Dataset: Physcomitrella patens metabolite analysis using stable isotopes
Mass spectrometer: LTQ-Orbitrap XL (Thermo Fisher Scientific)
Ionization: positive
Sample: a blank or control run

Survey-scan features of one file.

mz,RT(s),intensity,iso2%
255.195,2918,6.1e3,-
680.385,2918,6.0e3,-
604.333,2918,5.4e3,-
632.401,2921,9.5e3,-
542.369,2921,8.8e3,-
660.432,2921,7.5e3,-
301.165,2921,6.8e3,-
386.327,2921,6.5e3,-
508.348,2921,6.3e3,-
241.074,2921,6.3e3,-
283.154,2921,5.9e3,-
376.269,2921,5.9e3,-
174.128,2921,5.9e3,-
879.283,2921,5.1e3,-
590.317,2921,5.0e3,-
596.328,2921,4.9e3,-
442.317,2924,7.1e3,-
558.328,2924,6.5e3,-
197.081,2926,7.0e3,-
652.390,2926,5.7e3,-
213.149,2926,4.7e3,-
608.328,2929,4.8e3,-
616.406,2934,8.6e3,-
290.160,2934,7.0e3,-
504.390,2934,6.9e3,-
610.343,2934,6.3e3,-
746.505,2934,5.7e3,-
414.285,2934,5.3e3,-
374.290,2934,5.1e3,-
386.217,2934,4.8e3,-
330.290,2937,9.8e3,-
568.192,2937,8.7e3,-
434.311,2937,8.7e3,-
490.374,2937,8.5e3,-
690.479,2937,7.6e3,-
174.957,2937,7.6e3,-
385.223,2937,7.4e3,-
704.458,2937,7.2e3,-
428.264,2937,6.9e3,-
188.631,2937,6.8e3,-
